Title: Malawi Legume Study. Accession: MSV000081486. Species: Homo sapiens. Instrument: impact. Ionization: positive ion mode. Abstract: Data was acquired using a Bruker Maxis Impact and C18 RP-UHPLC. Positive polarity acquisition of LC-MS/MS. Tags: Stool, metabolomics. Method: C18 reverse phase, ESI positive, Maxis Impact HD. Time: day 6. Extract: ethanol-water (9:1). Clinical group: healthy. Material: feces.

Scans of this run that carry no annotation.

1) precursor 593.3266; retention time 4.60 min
|ProductMz|norm. int.|
|:-:|:-:|
|124.0749|71|
|140.0660|69|
|164.0691|51|
|180.0994|796|
|181.1045|82|
|285.1599|20|
|303.1671|999|
|304.1696|167|
|343.1606|245|
|344.1689|121|
|345.1673|23|
|468.2410|216|
|469.2459|40|
|555.2574|22|
|573.2712|30|
|591.3127|100|
|593.3260|300|

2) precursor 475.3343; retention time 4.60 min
|ProductMz|norm. int.|
|:-:|:-:|
|97.0604|40|
|120.0756|64|
|123.0532|110|
|129.0690|40|
|181.1011|48|
|184.0809|37|
|203.1812|36|
|250.9553|47|
|329.0008|37|
|340.1339|38|
|347.2315|45|
|357.2722|88|
|358.2762|52|
|363.1952|40|
|381.7672|40|
|431.2415|43|
|437.1362|41|
|447.2410|58|
|463.3162|57|
|472.2675|56|
|473.3223|69|
|475.3330|999|

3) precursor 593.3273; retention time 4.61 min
|ProductMz|norm. int.|
|:-:|:-:|
|124.0754|51|
|164.0685|47|
|180.0999|663|
|181.1046|72|
|303.1670|999|
|304.1705|182|
|343.1629|178|
|344.1672|81|
|468.2453|218|
|469.2487|53|
|591.3098|62|
|593.3271|217|

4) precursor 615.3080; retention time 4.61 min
|ProductMz|norm. int.|
|:-:|:-:|
|177.1115|57|
|180.1024|103|
|202.0804|239|
|213.9715|61|
|219.0619|44|
|221.1375|59|
|303.1670|78|
|313.1489|609|
|314.1563|99|
|325.1479|240|
|337.1055|44|
|365.1413|57|
|395.2238|56|
|413.2276|90|
|490.2307|48|
|493.1995|56|
|511.1998|91|
|529.2122|80|
|558.0095|48|
|573.2651|47|
|613.2866|43|
|615.3096|999|

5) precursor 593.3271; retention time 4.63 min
|ProductMz|norm. int.|
|:-:|:-:|
|124.0736|47|
|164.0688|50|
|180.0997|659|
|181.1030|58|
|303.1670|999|
|304.1704|194|
|343.1602|210|
|344.1682|79|
|468.2441|173|
|469.2483|52|
|573.2712|24|
|591.3072|93|
|593.3267|248|

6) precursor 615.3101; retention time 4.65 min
|ProductMz|norm. int.|
|:-:|:-:|
|89.0582|163|
|133.0852|84|
|154.9316|132|
|168.1070|105|
|199.1203|125|
|202.0839|456|
|313.1480|394|
|314.1517|110|
|325.1523|266|
|395.2180|134|
|413.2320|259|
|432.2493|99|
|490.2259|128|
|493.1876|95|
|511.1941|323|
|512.1750|115|
|512.2061|141|
|529.2195|93|
|552.2161|103|
|575.2211|108|
|613.2886|110|
|615.3112|999|

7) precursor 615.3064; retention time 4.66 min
|ProductMz|norm. int.|
|:-:|:-:|
|89.0579|73|
|146.0575|79|
|177.1085|135|
|180.1030|84|
|188.0679|122|
|189.0722|68|
|190.0792|102|
|202.0826|544|
|213.9699|81|
|313.1481|911|
|314.1490|117|
|325.1490|305|
|326.1427|85|
|395.2307|102|
|413.2309|214|
|431.2356|78|
|490.2243|113|
|491.2366|70|
|493.1861|64|
|511.2012|287|
|512.1805|66|
|615.3082|999|

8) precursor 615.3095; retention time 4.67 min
|ProductMz|norm. int.|
|:-:|:-:|
|89.0575|33|
|124.0744|27|
|133.0845|44|
|146.0581|35|
|180.1004|64|
|202.0808|289|
|303.1674|89|
|313.1486|555|
|314.1525|64|
|325.1497|286|
|326.1495|42|
|343.1619|26|
|347.1251|31|
|365.1401|29|
|413.2307|40|
|431.2430|26|
|490.2267|61|
|493.1887|33|
|511.1956|113|
|593.3247|27|
|613.2953|51|
|615.3071|999|

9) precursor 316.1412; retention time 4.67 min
|ProductMz|norm. int.|
|:-:|:-:|
|121.0882|97|
|124.0748|211|
|133.0988|41|
|138.0867|63|
|149.0584|266|
|164.0295|61|
|166.0872|73|
|180.0999|999|
|181.0752|48|
|181.0999|98|
|196.0616|62|
|204.0333|94|
|222.0443|162|
|224.0564|58|
|240.0524|227|
|242.0661|65|
|246.1561|41|
|258.0598|250|
|279.1532|48|
|279.2315|41|
|299.1451|41|
|303.1688|333|

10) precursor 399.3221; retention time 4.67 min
|ProductMz|norm. int.|
|:-:|:-:|
|81.0657|105|
|124.0778|68|
|127.1107|75|
|143.0831|66|
|147.1151|172|
|171.1084|121|
|175.1480|92|
|199.1440|82|
|201.1235|90|
|201.1585|68|
|213.1584|95|
|239.1691|86|
|253.1900|95|
|257.2125|97|
|288.1779|77|
|303.1732|103|
|363.2935|71|
|363.4125|66|
|374.3042|68|
|381.2672|68|
|381.3118|999|
|382.3122|335|

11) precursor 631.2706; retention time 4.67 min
|ProductMz|norm. int.|
|:-:|:-:|
|87.0399|69|
|89.0595|95|
|124.0707|99|
|146.0894|88|
|166.0841|79|
|177.1101|118|
|188.0927|82|
|204.0326|86|
|218.0453|114|
|232.9756|71|
|242.0690|112|
|254.0779|69|
|345.1542|90|
|347.1260|168|
|365.1312|294|
|375.0289|79|
|506.1852|92|
|508.2019|101|
|533.1913|73|
|562.1478|80|
|629.2595|95|
|631.2702|999|

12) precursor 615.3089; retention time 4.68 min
|ProductMz|norm. int.|
|:-:|:-:|
|89.0587|32|
|146.0544|28|
|180.0986|48|
|188.0690|21|
|202.0809|171|
|281.1604|22|
|303.1698|47|
|313.1477|320|
|314.1500|65|
|325.1486|167|
|326.1485|26|
|347.1302|32|
|367.1597|30|
|413.2336|25|
|490.2231|47|
|493.1884|28|
|511.2024|67|
|529.2062|32|
|530.2193|16|
|552.2208|32|
|613.2913|21|
|615.3063|999|

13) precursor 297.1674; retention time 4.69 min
|ProductMz|norm. int.|
|:-:|:-:|
|81.0695|67|
|124.0735|115|
|125.0820|234|
|126.0675|59|
|126.0894|404|
|131.0722|577|
|144.0941|59|
|148.0753|61|
|154.0751|563|
|164.0711|67|
|166.0851|999|
|179.0909|319|
|180.0725|87|
|180.0992|852|
|212.0959|95|
|216.1548|61|
|230.0714|59|
|235.1224|95|
|241.1968|79|
|271.1355|61|
|280.2598|151|
|291.8035|71|

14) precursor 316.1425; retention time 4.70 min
|ProductMz|norm. int.|
|:-:|:-:|
|107.0766|91|
|123.0725|100|
|149.0575|669|
|150.0624|83|
|159.0670|102|
|165.1272|83|
|166.0827|134|
|167.1102|111|
|178.0501|120|
|180.0982|999|
|204.0199|111|
|222.0408|265|
|255.1568|94|
|258.0583|120|
|273.0297|85|
|275.0648|85|
|281.2372|85|
|302.6933|97|
|302.7440|108|
|303.1668|583|
|305.1530|88|
|316.1437|270|

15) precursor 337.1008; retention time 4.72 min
|ProductMz|norm. int.|
|:-:|:-:|
|77.0029|50|
|136.0057|44|
|138.0879|51|
|155.0809|42|
|176.1190|50|
|177.1597|62|
|180.1010|577|
|181.1040|97|
|239.1896|65|
|240.0467|103|
|241.2232|44|
|247.0913|64|
|258.0625|76|
|268.8124|42|
|303.1302|42|
|303.1707|233|
|316.1411|262|
|319.2054|58|
|324.1361|46|
|326.1104|46|
|335.2036|65|
|337.1040|999|

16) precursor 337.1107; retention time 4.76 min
|ProductMz|norm. int.|
|:-:|:-:|
|122.8704|169|
|125.0517|175|
|154.9514|169|
|177.0828|214|
|180.0979|999|
|191.1035|162|
|194.9899|143|
|217.1508|156|
|232.8943|143|
|235.0258|143|
|255.1564|162|
|258.8008|195|
|263.0491|162|
|279.3430|195|
|286.0789|169|
|303.1594|324|
|303.7027|292|
|305.0013|156|
|306.0098|240|
|318.1423|188|
|326.6634|169|
|335.2284|169|

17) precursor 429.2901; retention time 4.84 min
|ProductMz|norm. int.|
|:-:|:-:|
|105.0729|79|
|125.0909|103|
|143.0842|156|
|159.1161|135|
|162.1076|90|
|183.1180|82|
|199.1191|95|
|210.1500|82|
|211.1415|90|
|227.1797|124|
|241.1996|92|
|253.1911|122|
|315.0996|103|
|331.2218|103|
|338.8130|92|
|367.2927|402|
|388.3318|108|
|395.2976|243|
|412.2900|103|
|413.3015|999|
|413.3602|85|
|414.3104|288|

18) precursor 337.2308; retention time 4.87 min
|ProductMz|norm. int.|
|:-:|:-:|
|94.0641|83|
|99.0814|99|
|137.0550|115|
|139.0834|89|
|163.0733|77|
|180.1069|73|
|192.9814|67|
|213.9840|67|
|215.0556|77|
|227.0954|86|
|232.9294|73|
|240.0502|112|
|253.0401|128|
|281.1271|73|
|296.8815|118|
|298.7422|118|
|304.1624|105|
|316.1377|93|
|317.1373|102|
|328.1687|73|
|335.2174|169|
|337.2346|999|

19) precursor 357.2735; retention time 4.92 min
|ProductMz|norm. int.|
|:-:|:-:|
|95.0829|80|
|99.0813|49|
|119.0825|59|
|133.0981|49|
|135.1120|54|
|145.1027|37|
|147.1175|71|
|149.1303|86|
|151.1089|37|
|153.0899|39|
|161.1265|46|
|169.0999|38|
|195.1378|46|
|215.1736|73|
|221.1448|67|
|225.1640|50|
|247.1228|71|
|261.1831|75|
|275.1988|81|
|355.2012|44|
|355.2632|101|
|357.2737|999|

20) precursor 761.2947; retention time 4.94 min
|ProductMz|norm. int.|
|:-:|:-:|
|190.9919|80|
|241.1345|371|
|292.1453|77|
|297.1242|123|
|299.1364|896|
|315.0217|86|
|433.1397|83|
|475.0993|137|
|475.1639|999|
|476.1631|460|
|477.1665|91|
|482.7217|83|
|489.0660|86|
|580.1032|91|
|584.2510|163|
|587.0419|83|
|600.3359|83|
|655.9665|80|
|683.3391|94|
|728.1185|88|
|759.2516|131|
|759.4427|86|

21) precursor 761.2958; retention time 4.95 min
|ProductMz|norm. int.|
|:-:|:-:|
|180.0977|58|
|184.0710|162|
|185.0791|58|
|213.0945|60|
|241.1344|98|
|297.1216|69|
|299.1356|663|
|330.6602|69|
|404.1983|62|
|458.1730|64|
|475.1695|999|
|476.1709|401|
|477.1731|66|
|583.2388|124|
|653.6940|60|
|695.0490|62|
|706.5422|69|
|711.4629|58|
|728.3773|67|
|757.4364|75|
|759.2576|137|
|761.2975|160|

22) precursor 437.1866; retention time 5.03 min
|ProductMz|norm. int.|
|:-:|:-:|
|110.0707|107|
|117.0746|70|
|156.0794|65|
|188.1456|55|
|189.1789|89|
|195.1234|82|
|201.1588|53|
|205.0180|57|
|208.9048|59|
|216.1817|82|
|261.1302|80|
|278.0621|61|
|299.1358|63|
|307.1708|53|
|332.9036|72|
|367.0522|55|
|371.0466|72|
|378.9366|57|
|401.0335|63|
|401.2303|67|
|420.3130|53|
|437.1928|999|

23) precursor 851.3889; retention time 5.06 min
|ProductMz|norm. int.|
|:-:|:-:|
|112.9973|31|
|162.8267|35|
|186.9035|35|
|223.9485|32|
|263.1727|31|
|320.1496|30|
|393.9896|29|
|426.1654|33|
|437.1432|66|
|437.1903|999|
|438.1915|403|
|439.1960|101|
|473.9565|29|
|475.8043|30|
|481.1166|33|
|593.2656|31|
|616.5947|30|
|640.2940|32|
|650.6685|34|
|667.6620|33|
|786.1146|31|
|825.0213|39|

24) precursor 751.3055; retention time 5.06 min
|ProductMz|norm. int.|
|:-:|:-:|
|184.0756|70|
|196.0982|70|
|281.1360|67|
|303.1623|67|
|335.3111|93|
|356.9402|72|
|386.9077|91|
|415.1470|72|
|437.1909|999|
|438.1915|292|
|439.2009|191|
|456.2122|67|
|471.8199|70|
|472.1760|67|
|512.1667|80|
|523.2828|75|
|550.2592|80|
|621.2044|93|
|638.9457|119|
|683.0060|78|
|684.8289|72|
|685.3196|78|

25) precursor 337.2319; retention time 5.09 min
|ProductMz|norm. int.|
|:-:|:-:|
|79.0554|466|
|83.0599|777|
|126.0206|466|
|139.1110|466|
|156.0981|377|
|166.0824|510|
|180.1024|510|
|187.0583|755|
|197.0759|510|
|213.1127|621|
|228.9016|466|
|234.8443|999|
|276.9770|732|
|277.0765|599|
|278.1241|577|
|294.9377|510|
|295.1708|821|
|314.1317|422|
|316.1432|422|
|319.2666|444|
|334.9292|400|
|335.1891|866|

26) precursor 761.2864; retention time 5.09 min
|ProductMz|norm. int.|
|:-:|:-:|
|180.0929|54|
|241.1310|138|
|253.1342|81|
|272.1446|80|
|281.1194|73|
|287.1577|76|
|292.1261|65|
|299.1351|999|
|300.1387|208|
|341.1592|83|
|360.9279|52|
|363.7215|75|
|422.2340|50|
|445.1657|57|
|447.3014|55|
|457.1597|67|
|475.1642|924|
|476.1690|345|
|477.1830|176|
|605.2416|54|
|692.2843|52|
|727.8502|73|

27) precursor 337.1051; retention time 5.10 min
|ProductMz|norm. int.|
|:-:|:-:|
|122.0298|53|
|134.9924|43|
|140.9852|41|
|158.0583|45|
|161.1272|51|
|205.0104|65|
|209.1162|39|
|229.8650|43|
|238.1056|37|
|274.2149|45|
|277.1172|76|
|281.1326|35|
|282.1260|37|
|291.0875|33|
|303.1686|55|
|309.8921|39|
|310.8453|37|
|313.1876|37|
|317.2594|61|
|317.9459|43|
|335.2188|118|
|337.1027|999|

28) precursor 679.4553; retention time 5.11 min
|ProductMz|norm. int.|
|:-:|:-:|
|146.0829|64|
|184.0712|82|
|186.1788|59|
|244.1100|54|
|356.2215|62|
|365.1376|68|
|406.7014|57|
|417.2422|66|
|478.0655|55|
|499.2650|62|
|538.3003|70|
|554.7031|64|
|555.0669|54|
|570.9792|62|
|593.2617|54|
|622.2979|54|
|622.7325|55|
|633.7054|78|
|657.0788|80|
|677.1398|89|
|677.7921|59|
|679.4536|999|

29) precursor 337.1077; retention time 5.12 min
|ProductMz|norm. int.|
|:-:|:-:|
|114.0393|31|
|137.0506|37|
|148.0770|37|
|173.1100|40|
|179.0468|40|
|180.0721|30|
|187.1665|31|
|191.1746|38|
|215.0604|30|
|218.9738|45|
|240.0497|35|
|258.0489|55|
|264.0315|45|
|270.1656|57|
|274.3223|38|
|295.0652|40|
|301.1176|37|
|312.2124|30|
|318.2322|33|
|319.2224|58|
|335.2077|61|
|337.1031|999|

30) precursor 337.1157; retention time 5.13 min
|ProductMz|norm. int.|
|:-:|:-:|
|88.0405|514|
|95.0832|628|
|97.0989|713|
|123.0808|514|
|124.0730|713|
|136.9250|884|
|149.0098|799|
|158.9283|713|
|161.1317|628|
|179.0537|599|
|192.0473|628|
|221.0272|828|
|225.1002|799|
|232.1334|542|
|265.0302|999|
|265.9562|799|
|277.2405|685|
|287.0897|514|
|287.9558|799|
|325.9250|514|
|331.2088|542|
|335.1564|571|

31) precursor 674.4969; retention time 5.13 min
|ProductMz|norm. int.|
|:-:|:-:|
|89.0650|565|
|108.0903|717|
|161.0924|565|
|183.0431|586|
|197.0253|630|
|245.0380|565|
|304.1328|630|
|312.2236|586|
|323.0865|608|
|340.1843|869|
|387.1778|739|
|448.8462|565|
|458.0327|803|
|458.9858|586|
|471.2968|717|
|482.0483|586|
|527.2170|673|
|535.2155|999|
|558.5159|673|
|602.1093|717|
|630.0429|695|
|674.4928|652|

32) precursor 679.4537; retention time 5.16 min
|ProductMz|norm. int.|
|:-:|:-:|
|95.0833|21|
|162.1045|16|
|169.0061|20|
|180.0872|16|
|265.1214|20|
|268.1416|16|
|273.0162|21|
|337.1010|28|
|446.5448|20|
|452.1506|18|
|475.2193|16|
|475.9621|18|
|479.2420|19|
|533.2449|23|
|537.6727|18|
|543.9595|18|
|547.1816|27|
|569.8184|23|
|598.9953|17|
|662.1736|17|
|662.8019|18|
|679.4561|999|

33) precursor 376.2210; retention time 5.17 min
|ProductMz|norm. int.|
|:-:|:-:|
|135.1158|73|
|139.8699|61|
|163.1102|68|
|175.1472|113|
|177.0328|61|
|194.1244|62|
|195.1310|71|
|199.1108|76|
|202.1613|68|
|207.1366|139|
|215.1786|85|
|239.1773|78|
|247.1621|64|
|255.1860|88|
|275.1970|137|
|294.1458|140|
|317.0709|82|
|357.2301|71|
|357.2771|999|
|358.2794|330|
|359.1451|68|
|364.1386|61|

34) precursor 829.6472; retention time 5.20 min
|ProductMz|norm. int.|
|:-:|:-:|
|149.1340|81|
|161.1285|76|
|163.1448|77|
|189.1620|147|
|201.1651|122|
|213.1602|95|
|215.1758|139|
|255.2067|99|
|357.2750|772|
|358.2821|195|
|359.2825|72|
|375.2834|99|
|383.3265|999|
|384.3303|287|
|401.3405|784|
|402.3387|209|
|403.3575|73|
|419.3466|521|
|420.3519|248|
|437.3611|208|
|449.2483|115|
|811.6334|78|

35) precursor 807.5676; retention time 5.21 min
|ProductMz|norm. int.|
|:-:|:-:|
|275.1982|32|
|357.2784|145|
|411.6921|27|
|414.4044|30|
|415.2785|999|
|416.2852|239|
|417.2878|36|
|431.2599|22|
|432.2405|31|
|433.2876|215|
|434.2989|71|
|434.4461|28|
|441.4762|25|
|449.2589|52|
|450.2445|31|
|550.5168|21|
|553.7499|24|
|612.4333|33|
|777.5331|26|
|803.4766|23|
|805.5273|63|
|807.5753|50|

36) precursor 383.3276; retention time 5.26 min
|ProductMz|norm. int.|
|:-:|:-:|
|81.0702|175|
|107.0840|123|
|109.1010|200|
|111.1169|142|
|119.0834|126|
|123.1155|178|
|127.1083|207|
|137.1319|152|
|147.1156|152|
|149.1330|152|
|163.1500|168|
|167.0943|158|
|199.1384|133|
|201.1653|168|
|255.2090|139|
|289.2492|136|
|355.0961|123|
|355.3292|116|
|365.3104|294|
|366.3253|207|
|381.2381|217|
|383.3290|999|

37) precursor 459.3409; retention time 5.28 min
|ProductMz|norm. int.|
|:-:|:-:|
|85.0266|38|
|95.0841|54|
|155.0749|41|
|156.0746|41|
|219.1748|68|
|225.1137|38|
|236.1249|43|
|285.2036|40|
|289.1451|38|
|304.1835|51|
|330.2277|38|
|352.9606|56|
|357.1018|46|
|368.9102|45|
|383.3210|49|
|406.0862|48|
|407.2957|40|
|427.0210|46|
|456.8204|40|
|457.2464|97|
|457.3222|70|
|459.3419|999|

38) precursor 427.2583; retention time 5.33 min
|ProductMz|norm. int.|
|:-:|:-:|
|95.0831|69|
|162.0200|63|
|175.1475|73|
|180.1061|65|
|181.0084|77|
|211.2100|77|
|254.2472|213|
|276.0895|69|
|284.1200|69|
|285.2382|999|
|286.2146|91|
|287.2425|108|
|336.9154|89|
|365.2107|211|
|367.0276|67|
|400.7133|73|
|405.1598|75|
|408.2468|83|
|411.3575|146|
|412.3724|69|
|425.1995|67|
|425.2607|69|

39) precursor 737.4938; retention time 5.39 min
|ProductMz|norm. int.|
|:-:|:-:|
|172.9388|49|
|184.0710|75|
|186.0903|53|
|200.9422|106|
|231.0142|61|
|248.9117|59|
|255.0637|61|
|326.3587|49|
|338.9389|65|
|373.1026|69|
|419.1809|65|
|427.0818|51|
|459.3506|57|
|544.6212|61|
|554.6179|51|
|587.3464|57|
|632.9785|53|
|635.1456|53|
|643.3032|69|
|649.4742|63|
|708.2707|55|
|737.4965|999|

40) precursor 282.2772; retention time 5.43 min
|ProductMz|norm. int.|
|:-:|:-:|
|81.0711|119|
|85.0275|92|
|93.0679|68|
|99.0425|89|
|111.1221|56|
|119.0827|68|
|133.0900|86|
|136.9321|62|
|141.0911|50|
|149.1328|145|
|154.9382|83|
|172.9642|98|
|197.9818|65|
|216.9988|62|
|219.0398|56|
|224.9389|74|
|230.9926|62|
|252.2669|187|
|253.2695|59|
|264.2627|71|
|282.2747|999|

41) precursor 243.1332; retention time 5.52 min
|ProductMz|norm. int.|
|:-:|:-:|
|95.0714|64|
|115.0359|64|
|152.0231|70|
|154.9387|85|
|175.0149|97|
|179.9312|54|
|186.0616|48|
|191.0231|88|
|194.9519|73|
|197.0084|91|
|203.1020|70|
|204.1229|76|
|217.0388|51|
|219.1672|82|
|229.0901|85|
|240.0136|100|
|243.1339|999|

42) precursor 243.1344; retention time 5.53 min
|ProductMz|norm. int.|
|:-:|:-:|
|97.1014|55|
|105.0344|51|
|122.0246|45|
|130.0348|39|
|140.1184|59|
|151.0093|35|
|183.1559|65|
|189.9420|55|
|200.0011|67|
|202.9735|41|
|216.9675|53|
|216.9947|51|
|222.1444|53|
|226.0552|61|
|243.1337|999|

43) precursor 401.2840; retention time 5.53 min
|ProductMz|norm. int.|
|:-:|:-:|
|131.0805|103|
|133.1028|77|
|145.1043|106|
|157.0816|93|
|159.1142|77|
|161.1287|87|
|190.0789|77|
|193.0365|81|
|227.9199|106|
|228.1433|77|
|228.1796|84|
|264.0482|81|
|264.9110|122|
|315.1020|90|
|320.0914|93|
|327.9745|81|
|357.6875|103|
|368.7280|103|
|383.3228|184|
|399.0869|122|
|399.2945|168|
|401.2811|999|

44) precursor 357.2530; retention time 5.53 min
|ProductMz|norm. int.|
|:-:|:-:|
|80.0237|324|
|84.9567|273|
|107.0129|273|
|109.0934|402|
|110.0455|273|
|139.1095|298|
|154.9369|208|
|216.9854|337|
|239.0585|234|
|242.9460|260|
|249.0357|298|
|261.1861|246|
|288.9023|311|
|289.0178|363|
|294.2085|311|
|294.6798|363|
|299.0033|221|
|325.8257|298|
|335.0356|558|
|336.0326|350|
|339.2289|999|
|355.2757|856|

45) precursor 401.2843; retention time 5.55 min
|ProductMz|norm. int.|
|:-:|:-:|
|85.0259|97|
|86.0391|97|
|116.0639|90|
|119.0866|93|
|133.0585|193|
|151.9798|83|
|175.1464|90|
|200.0731|206|
|258.2282|87|
|292.0241|97|
|308.9099|120|
|309.2363|100|
|311.2114|113|
|327.1175|90|
|335.8855|97|
|355.2372|103|
|377.0042|160|
|378.9963|93|
|380.2163|100|
|383.3293|87|
|399.3061|196|
|401.2834|999|

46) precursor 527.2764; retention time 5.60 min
|ProductMz|norm. int.|
|:-:|:-:|
|88.0377|128|
|142.0241|350|
|142.9376|999|
|144.0291|84|
|145.0649|92|
|155.0017|81|
|226.0691|106|
|259.1331|100|
|337.2956|92|
|339.2860|144|
|341.2990|171|
|342.3011|98|
|355.2935|109|
|367.3338|122|
|387.3467|81|
|437.1971|125|
|494.5173|98|
|506.7315|87|
|508.2844|122|
|509.2749|136|
|511.2990|117|
|525.2918|220|

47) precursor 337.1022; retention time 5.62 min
|ProductMz|norm. int.|
|:-:|:-:|
|123.1153|22|
|125.0741|39|
|137.1065|35|
|145.0818|26|
|148.0936|29|
|195.1217|65|
|200.0706|189|
|214.0590|23|
|217.0685|25|
|226.1043|38|
|229.1059|22|
|277.1357|23|
|295.1510|34|
|296.1859|43|
|301.1039|37|
|317.2865|50|
|318.2956|33|
|321.2378|21|
|327.9887|40|
|335.1890|30|
|335.2982|43|
|337.1018|999|

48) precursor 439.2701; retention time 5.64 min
|ProductMz|norm. int.|
|:-:|:-:|
|95.0865|28|
|109.1005|52|
|115.0838|21|
|155.0112|24|
|216.0608|55|
|268.2644|147|
|269.2682|30|
|299.1703|22|
|299.2547|999|
|300.2578|171|
|380.2284|25|
|422.2652|132|
|423.2689|23|
|437.3524|28|
|439.2747|47|

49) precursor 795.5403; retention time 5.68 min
|ProductMz|norm. int.|
|:-:|:-:|
|83.0856|20|
|128.0704|16|
|142.9391|34|
|164.9127|26|
|177.0588|17|
|186.0507|20|
|195.1934|24|
|223.1507|18|
|271.1820|21|
|271.9713|18|
|383.8583|20|
|416.6852|19|
|442.5118|19|
|445.7181|16|
|533.1701|20|
|538.5129|21|
|554.4075|22|
|703.9902|26|
|732.0159|17|
|791.5722|18|
|792.0489|18|
|795.5401|999|

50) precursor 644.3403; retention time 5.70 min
|ProductMz|norm. int.|
|:-:|:-:|
|136.9215|305|
|154.9327|132|
|172.9444|173|
|190.9456|225|
|208.9636|114|
|213.9656|350|
|236.9911|111|
|307.1834|111|
|455.1825|128|
|521.2591|302|
|539.2692|687|
|540.2657|309|
|557.2847|999|
|558.2842|222|
|559.2890|142|
|572.8401|125|
|593.3093|153|
|598.2930|139|
|599.2950|139|
|616.3115|357|
|616.3983|118|
|621.3427|198|

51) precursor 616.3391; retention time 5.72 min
|ProductMz|norm. int.|
|:-:|:-:|
|185.9489|723|
|188.0951|732|
|225.9734|362|
|227.9885|370|
|244.9254|379|
|246.9239|620|
|247.9293|913|
|256.9823|388|
|263.9522|474|
|287.9458|474|
|290.9245|534|
|291.9365|422|
|313.2667|999|
|331.9514|637|
|351.9537|482|
|393.9629|388|
|411.9785|439|
|413.9745|655|
|475.9861|560|
|477.9876|810|
|539.9980|551|
|616.3374|818|

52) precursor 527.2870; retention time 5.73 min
|ProductMz|norm. int.|
|:-:|:-:|
|81.0676|77|
|88.0398|87|
|111.0794|67|
|117.9961|67|
|142.9368|999|
|152.1552|82|
|160.1199|69|
|167.0852|118|
|192.9475|79|
|235.1641|82|
|242.0338|74|
|283.0960|67|
|317.0571|79|
|318.0598|69|
|341.2966|136|
|342.2957|79|
|371.2198|74|
|457.1350|97|
|476.2304|74|
|524.0842|90|
|524.4005|82|
|525.3723|74|

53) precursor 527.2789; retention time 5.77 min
|ProductMz|norm. int.|
|:-:|:-:|
|83.0197|59|
|88.0298|57|
|104.1046|72|
|142.0225|151|
|142.9376|999|
|144.9310|66|
|160.9497|129|
|171.0313|59|
|212.9742|70|
|216.0854|62|
|241.0872|64|
|271.2162|59|
|339.2560|64|
|339.3048|68|
|341.3033|115|
|342.3071|161|
|465.2408|72|
|508.3208|70|
|515.1346|74|
|524.3257|59|
|524.6300|85|
|525.3689|59|

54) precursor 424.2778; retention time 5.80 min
|ProductMz|norm. int.|
|:-:|:-:|
|109.0872|86|
|130.0233|91|
|142.0322|72|
|145.1013|74|
|151.0748|62|
|155.0065|101|
|165.0948|72|
|175.1351|96|
|209.1269|122|
|252.2684|331|
|253.2713|146|
|272.8298|72|
|279.2313|65|
|294.0815|72|
|335.1647|137|
|365.1611|67|
|375.9485|79|
|396.6816|77|
|422.1967|69|
|422.2781|105|
|422.3245|93|
|424.2798|999|

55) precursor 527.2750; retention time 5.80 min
|ProductMz|norm. int.|
|:-:|:-:|
|88.0397|65|
|112.0203|41|
|142.0232|65|
|142.9386|999|
|144.0675|38|
|144.9355|70|
|160.9449|151|
|173.0206|35|
|244.1152|60|
|250.9955|35|
|263.2048|40|
|341.3008|98|
|358.6538|38|
|421.2665|93|
|449.1920|41|
|463.3669|38|
|521.7596|40|
|524.3630|112|
|525.2051|41|
|525.3065|49|
|525.3997|38|
|527.2803|93|

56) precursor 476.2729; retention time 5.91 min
|ProductMz|norm. int.|
|:-:|:-:|
|106.0732|84|
|165.0892|102|
|181.1458|102|
|190.9520|84|
|199.1065|81|
|207.8754|81|
|228.0801|87|
|295.1529|99|
|313.2765|601|
|315.2649|126|
|324.0730|78|
|326.9629|102|
|331.3076|93|
|339.2988|278|
|368.1318|84|
|415.2219|114|
|416.2198|114|
|421.1617|90|
|433.2304|999|
|473.2244|96|
|473.3446|135|
|476.2697|685|

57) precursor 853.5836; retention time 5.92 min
|ProductMz|norm. int.|
|:-:|:-:|
|86.0981|34|
|113.9642|39|
|155.1078|40|
|180.0643|40|
|262.9200|37|
|306.9020|57|
|313.2799|40|
|342.1844|39|
|368.2653|42|
|369.3499|43|
|395.2562|51|
|418.0162|40|
|459.1208|42|
|462.9222|37|
|527.2619|34|
|650.3577|39|
|691.3293|36|
|720.9978|36|
|755.8367|46|
|803.5844|42|
|851.3482|42|
|853.5829|999|

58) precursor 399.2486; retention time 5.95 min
|ProductMz|norm. int.|
|:-:|:-:|
|98.9858|83|
|101.0942|232|
|107.0924|51|
|124.9998|54|
|143.0091|79|
|199.0440|54|
|199.0721|574|
|199.1571|46|
|215.1304|60|
|243.0798|46|
|299.1586|999|
|299.8961|50|
|300.1316|47|
|300.1643|122|
|330.1199|44|
|353.6852|42|
|355.2089|111|
|379.3107|44|
|383.3254|79|
|389.0108|43|
|397.2882|390|
|399.2466|857|

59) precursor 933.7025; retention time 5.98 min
|ProductMz|norm. int.|
|:-:|:-:|
|225.0644|21|
|243.0881|31|
|261.0984|116|
|319.1901|129|
|337.2048|563|
|338.2060|108|
|339.2098|43|
|341.1992|22|
|343.2164|105|
|355.1464|30|
|355.2136|939|
|356.2152|185|
|357.2241|49|
|373.2260|125|
|433.2244|22|
|476.2705|23|
|632.3907|23|
|634.8470|35|
|635.4520|999|
|636.4525|451|
|637.4617|104|
|639.4589|27|

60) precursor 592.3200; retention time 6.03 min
|ProductMz|norm. int.|
|:-:|:-:|
|124.0769|76|
|161.1981|46|
|180.1010|456|
|181.1029|75|
|212.0862|56|
|212.1273|42|
|228.1579|45|
|273.1570|122|
|283.1017|52|
|291.1653|46|
|299.1388|707|
|300.1381|128|
|301.1536|999|
|302.1567|129|
|303.1674|545|
|304.1750|98|
|343.1647|185|
|344.1721|68|
|466.2368|129|
|467.2368|78|
|471.1114|49|
|592.3137|143|

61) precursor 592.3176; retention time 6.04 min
|ProductMz|norm. int.|
|:-:|:-:|
|124.0740|65|
|166.0885|33|
|180.1009|302|
|181.1022|37|
|196.0998|27|
|226.1093|26|
|242.1401|29|
|297.1269|41|
|299.1369|234|
|300.1389|126|
|301.1530|999|
|302.1562|160|
|303.1676|300|
|304.1720|87|
|343.1642|140|
|344.1682|65|
|463.2022|30|
|466.2307|114|
|467.2437|26|
|575.2556|29|
|589.2845|37|
|592.3236|108|

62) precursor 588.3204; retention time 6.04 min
|ProductMz|norm. int.|
|:-:|:-:|
|124.0755|129|
|166.0847|62|
|179.9565|41|
|180.1004|539|
|181.1066|78|
|214.1461|57|
|257.1701|49|
|259.1391|49|
|271.1397|59|
|273.1588|177|
|299.1382|498|
|300.1356|105|
|301.1526|999|
|302.1569|153|
|303.1704|356|
|304.1659|49|
|310.0834|51|
|341.3212|44|
|343.1640|174|
|464.2182|65|
|466.2329|187|
|467.2461|58|

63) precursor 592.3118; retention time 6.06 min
|ProductMz|norm. int.|
|:-:|:-:|
|180.1002|527|
|195.0965|32|
|211.1229|32|
|213.1299|32|
|214.1487|46|
|272.1493|32|
|273.1597|58|
|297.1188|37|
|299.1360|396|
|300.1444|96|
|301.1532|999|
|302.1564|200|
|303.1345|112|
|303.1702|338|
|304.1678|91|
|343.1587|131|
|464.2082|69|
|465.2140|77|
|466.2328|99|
|467.2313|54|
|589.3001|77|
|592.3137|79|
